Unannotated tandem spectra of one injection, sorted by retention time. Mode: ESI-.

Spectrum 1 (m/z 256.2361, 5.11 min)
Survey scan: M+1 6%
top [50-100%]:
256.2364

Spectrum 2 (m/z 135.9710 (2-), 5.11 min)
top [50-100%]:
135.9711
mid [5-20%]:
80.9649
low [0-5%]:
109.9421 / 105.9605

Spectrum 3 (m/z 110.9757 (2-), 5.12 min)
top [50-100%]:
110.9758
mid [5-20%]:
79.9571
low [0-5%]:
74.9639 / 95.9523 / 80.9650 / 85.2759 / 83.9728 / 69.3829 / 54.5530 / 74.0903 / 115.5827 / 123.7300 / 54.0010 / 81.1311 / 84.2436 / 64.7707 / 57.3773 / 79.3001

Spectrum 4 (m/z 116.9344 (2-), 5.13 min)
top [50-100%]:
116.9345 / 99.9258
low [0-5%]:
85.3520 / 91.6319

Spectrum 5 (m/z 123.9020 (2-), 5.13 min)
top [50-100%]:
123.9021
low [0-5%]:
79.9571 / 94.9806 / 95.9841 / 113.0823 / 107.2943 / 98.3320 / 103.8464 / 126.7837 / 90.0236 / 78.5863 / 50.8604 / 58.0241 / 59.9042 / 55.8134

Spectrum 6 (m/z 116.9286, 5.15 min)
top [50-100%]:
116.9286
mid [5-20%]:
99.9258

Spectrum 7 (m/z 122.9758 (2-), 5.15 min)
top [50-100%]:
122.9758 / 79.9571
high [20-50%]:
94.9808
low [0-5%]:
64.9698

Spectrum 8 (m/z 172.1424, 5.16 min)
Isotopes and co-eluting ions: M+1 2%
top [50-100%]:
172.1425
low [0-5%]:
80.9165

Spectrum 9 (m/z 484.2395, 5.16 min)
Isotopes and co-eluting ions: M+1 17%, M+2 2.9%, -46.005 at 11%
top [50-100%]:
61.9878

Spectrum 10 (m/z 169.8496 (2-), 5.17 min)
top [50-100%]:
169.8497
mid [5-20%]:
80.9165 / 78.9185

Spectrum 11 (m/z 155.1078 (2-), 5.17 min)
top [50-100%]:
155.1078
high [20-50%]:
113.0609
mid [5-20%]:
95.0502 / 137.0610 / 91.6321
low [0-5%]:
111.0450 / 158.6716 / 120.6042 / 129.8524 / 157.6456 / 109.0659 / 81.9988 / 169.2583 / 93.8376 / 90.8572 / 67.9060 / 67.9429

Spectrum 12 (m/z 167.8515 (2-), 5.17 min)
top [50-100%]:
167.8516
mid [5-20%]:
78.9186
low [0-5%]:
80.9649 / 63.6427 / 154.6827

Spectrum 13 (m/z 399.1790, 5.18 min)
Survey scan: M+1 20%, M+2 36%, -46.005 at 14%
top [50-100%]:
80.9166
high [20-50%]:
78.9186

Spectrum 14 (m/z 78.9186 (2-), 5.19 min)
top [50-100%]:
78.9186

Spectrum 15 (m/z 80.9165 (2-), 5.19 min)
top [50-100%]:
80.9166

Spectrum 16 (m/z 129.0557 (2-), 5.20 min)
top [50-100%]:
129.0558
mid [5-20%]:
84.9429
low [0-5%]:
85.0657 / 101.0607 / 85.0294

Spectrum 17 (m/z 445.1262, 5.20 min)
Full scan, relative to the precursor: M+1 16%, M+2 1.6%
top [50-100%]:
80.9166
mid [5-20%]:
78.9186 / 149.0608

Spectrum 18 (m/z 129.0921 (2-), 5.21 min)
top [50-100%]:
129.0922
high [20-50%]:
84.9429 / 85.0657
mid [5-20%]:
101.0608 / 91.6325 / 111.0451
low [0-5%]:
85.0294

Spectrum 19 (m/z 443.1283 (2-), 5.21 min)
top [50-100%]:
78.9186 / 80.9166
mid [5-20%]:
149.0609

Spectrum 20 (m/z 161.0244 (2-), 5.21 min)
top [50-100%]:
161.0245
high [20-50%]:
117.0347

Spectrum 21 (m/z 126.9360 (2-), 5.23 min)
top [50-100%]:
83.0500 / 56.9799
high [20-50%]:
57.9751 / 82.9459 / 57.9832
mid [5-20%]:
84.9945 / 83.9911 / 57.9793 / 55.0183 / 85.0293 / 58.9785 / 58.9745
low [0-5%]:
109.0659 / 100.0039 / 99.0452 / 85.0657 / 84.9906 / 81.0343

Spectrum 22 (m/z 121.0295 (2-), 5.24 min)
top [50-100%]:
121.0296
low [0-5%]:
77.0394

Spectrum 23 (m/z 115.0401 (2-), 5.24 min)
top [50-100%]:
115.0401
mid [5-20%]:
71.0498 / 71.0135 / 97.9313
low [0-5%]:
117.0028 / 127.8326 / 94.5167 / 123.6816 / 107.0331 / 54.3624 / 60.4860 / 125.2793 / 67.3102 / 63.7869 / 96.8642 / 129.6762 / 71.3752 / 60.4394

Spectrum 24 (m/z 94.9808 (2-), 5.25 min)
top [50-100%]:
94.9808
high [20-50%]:
79.9571

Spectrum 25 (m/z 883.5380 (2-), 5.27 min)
top [50-100%]:
281.2485 / 241.0119 / 303.2330
high [20-50%]:
152.9959 / 78.9587
mid [5-20%]:
223.0014 / 96.9696 / 259.0223 / 259.2430 / 297.0382
low [0-5%]:
315.0486 / 417.2412 / 579.2944 / 255.2330

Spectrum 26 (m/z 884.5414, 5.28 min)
top [50-100%]:
241.0119 / 281.2486 / 303.2330 / 282.2519
high [20-50%]:
152.9959 / 78.9587 / 304.2364 / 223.0014
mid [5-20%]:
96.9696 / 242.0153 / 283.2642 / 259.0223 / 297.0382 / 259.2430 / 315.0486
low [0-5%]:
260.2464 / 255.2330 / 417.2413

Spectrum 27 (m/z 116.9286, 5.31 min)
top [50-100%]:
116.9286
mid [5-20%]:
99.9258
low [0-5%]:
87.0450 / 71.0498 / 73.0291

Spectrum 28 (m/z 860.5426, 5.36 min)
top [50-100%]:
241.0119 / 281.2486 / 279.2329
high [20-50%]:
152.9959 / 78.9587 / 282.2520 / 255.2330 / 280.2363 / 305.2491 / 223.0014 / 306.2522 / 256.2364
mid [5-20%]:
242.0153 / 96.9696 / 259.0225 / 283.2644 / 297.0381 / 277.2174

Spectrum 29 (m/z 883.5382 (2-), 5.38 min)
top [50-100%]:
281.2486 / 241.0120 / 303.2331
high [20-50%]:
152.9959 / 78.9587
mid [5-20%]:
223.0014 / 96.9696 / 255.2329 / 259.0223 / 259.2430 / 297.0383 / 283.2643 / 315.0488
low [0-5%]:
329.2488 / 417.2415 / 579.2946

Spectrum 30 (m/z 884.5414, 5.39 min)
top [50-100%]:
241.0120 / 281.2486 / 303.2330 / 282.2520
high [20-50%]:
152.9959 / 78.9587 / 304.2365 / 223.0015
mid [5-20%]:
283.2643 / 242.0153 / 96.9696 / 259.0225 / 255.2331 / 297.0382 / 259.2429 / 315.0488
low [0-5%]:
256.2363 / 329.2486

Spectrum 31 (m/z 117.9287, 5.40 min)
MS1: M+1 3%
top [50-100%]:
117.9288
mid [5-20%]:
100.9259
low [0-5%]:
88.0483 / 72.0532

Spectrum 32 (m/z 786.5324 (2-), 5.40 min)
top [50-100%]:
281.2487 / 152.9960 / 283.2643
high [20-50%]:
78.9588
mid [5-20%]:
279.2330 / 96.9696

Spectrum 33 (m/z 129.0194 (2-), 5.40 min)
top [50-100%]:
85.0293 / 59.0133
high [20-50%]:
57.0340 / 111.0452 / 85.0657
mid [5-20%]:
129.0195 / 71.0135 / 83.0500

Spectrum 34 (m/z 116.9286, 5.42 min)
top [50-100%]:
116.9286
mid [5-20%]:
99.9258
low [0-5%]:
87.0450 / 71.0498 / 73.0291

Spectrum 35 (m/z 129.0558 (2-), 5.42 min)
top [50-100%]:
129.0558 / 85.0293
high [20-50%]:
59.0133
mid [5-20%]:
57.0340 / 111.0452 / 85.0657
low [0-5%]:
71.0134 / 83.0499

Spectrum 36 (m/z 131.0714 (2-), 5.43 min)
top [50-100%]:
131.0715
high [20-50%]:
85.0657 / 87.0450
mid [5-20%]:
73.0291 / 59.0133 / 101.0609
low [0-5%]:
75.0084 / 113.0609 / 113.0244

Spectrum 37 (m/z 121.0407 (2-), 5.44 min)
top [50-100%]:
93.0345 / 76.9700
high [20-50%]:
92.0266

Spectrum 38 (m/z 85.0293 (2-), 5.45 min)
top [50-100%]:
85.0293
mid [5-20%]:
57.0339
low [0-5%]:
59.0133 / 93.3872 / 77.1352 / 69.7721 / 89.4873 / 68.9558 / 96.0594 / 64.5220 / 50.5968 / 93.5481 / 64.9883 / 94.8785 / 96.1109 / 57.0513 / 76.0334

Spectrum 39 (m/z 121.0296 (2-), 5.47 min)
top [50-100%]:
121.0296
low [0-5%]:
93.0345 / 92.0266

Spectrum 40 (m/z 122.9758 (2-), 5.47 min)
top [50-100%]:
122.9758 / 79.9571 / 94.9808
low [0-5%]:
64.9698

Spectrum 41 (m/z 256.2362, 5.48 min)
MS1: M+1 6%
top [50-100%]:
256.2364
low [0-5%]:
91.6329 / 112.9372

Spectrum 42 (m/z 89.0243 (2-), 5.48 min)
top [50-100%]:
89.0243
low [0-5%]:
87.0085 / 59.0133 / 71.0134 / 52.5210 / 81.8097 / 83.8949 / 57.2378 / 77.0319 / 75.0829 / 50.8736 / 50.3004 / 51.8207

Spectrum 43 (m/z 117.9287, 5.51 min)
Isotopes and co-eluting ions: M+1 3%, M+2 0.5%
top [50-100%]:
117.9288
mid [5-20%]:
100.9259

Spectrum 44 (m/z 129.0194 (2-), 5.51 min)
top [50-100%]:
85.0293
mid [5-20%]:
129.0194 / 111.0452 / 85.0656 / 59.0133 / 57.0340
low [0-5%]:
83.0500

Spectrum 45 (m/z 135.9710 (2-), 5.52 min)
top [50-100%]:
135.9711
high [20-50%]:
109.9421
mid [5-20%]:
80.9649
low [0-5%]:
105.9603

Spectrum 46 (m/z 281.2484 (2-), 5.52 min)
top [50-100%]:
281.2486
low [0-5%]:
91.6330 / 96.9600

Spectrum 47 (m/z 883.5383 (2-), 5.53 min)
top [50-100%]:
281.2487 / 241.0120 / 303.2331
high [20-50%]:
152.9960 / 78.9587
mid [5-20%]:
223.0016 / 96.9696 / 259.0221 / 255.2328 / 259.2429 / 283.2642 / 297.0382
low [0-5%]:
315.0490 / 417.2402 / 579.2947

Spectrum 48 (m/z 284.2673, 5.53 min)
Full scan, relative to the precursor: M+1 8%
top [50-100%]:
284.2677

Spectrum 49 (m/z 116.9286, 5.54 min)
top [50-100%]:
116.9286
mid [5-20%]:
99.9258
low [0-5%]:
71.0498 / 73.0291

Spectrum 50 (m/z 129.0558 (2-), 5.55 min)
top [50-100%]:
85.0293 / 129.0558
mid [5-20%]:
111.0452 / 85.0657 / 59.0133 / 57.0340

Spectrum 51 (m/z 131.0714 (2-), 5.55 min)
top [50-100%]:
131.0715
high [20-50%]:
85.0657 / 87.0450
mid [5-20%]:
113.0609 / 59.0133 / 73.0291
low [0-5%]:
129.0559 / 95.0501 / 71.0498 / 75.0083 / 113.0245 / 101.0609

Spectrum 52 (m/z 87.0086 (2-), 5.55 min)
top [50-100%]:
87.0086
high [20-50%]:
91.6316 / 91.6348
low [0-5%]:
82.2941 / 70.3350 / 81.7905 / 64.2927 / 66.6350

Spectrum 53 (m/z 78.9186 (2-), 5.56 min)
top [50-100%]:
78.9186
mid [5-20%]:
63.9619

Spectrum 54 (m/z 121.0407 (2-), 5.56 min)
top [50-100%]:
93.0343 / 76.9699

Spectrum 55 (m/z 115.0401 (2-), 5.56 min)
top [50-100%]:
71.0498 / 115.0401 / 71.0135 / 97.9313
mid [5-20%]:
97.0295 / 59.0132

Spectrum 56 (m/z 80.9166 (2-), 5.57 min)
top [50-100%]:
80.9166
mid [5-20%]:
80.9649

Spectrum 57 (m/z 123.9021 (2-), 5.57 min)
top [50-100%]:
123.9021
low [0-5%]:
79.9571 / 94.9808

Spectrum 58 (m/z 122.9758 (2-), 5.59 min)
top [50-100%]:
122.9758 / 79.9571
high [20-50%]:
94.9808
low [0-5%]:
64.9698

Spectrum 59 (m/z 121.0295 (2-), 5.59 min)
top [50-100%]:
121.0296
low [0-5%]:
76.9700

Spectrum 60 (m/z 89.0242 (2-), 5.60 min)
top [50-100%]:
89.0243
low [0-5%]:
91.6325 / 71.0135 / 87.0086 / 92.5865 / 59.0133 / 92.9905 / 104.0374 / 101.9605 / 64.5092 / 71.3120 / 70.2816 / 66.9578 / 64.8109 / 52.6346 / 64.1265

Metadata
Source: Mus musculus
MS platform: Thermo Exactive Plus Orbitrap
Preparation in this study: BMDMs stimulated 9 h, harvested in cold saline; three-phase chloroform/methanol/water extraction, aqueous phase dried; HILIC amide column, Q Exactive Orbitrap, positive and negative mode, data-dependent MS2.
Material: bone marrow-derived macrophages
Treatment: cystine starvation
Time: 9 h
Genotype: wild type
Method: HILIC, negative mode
Dataset: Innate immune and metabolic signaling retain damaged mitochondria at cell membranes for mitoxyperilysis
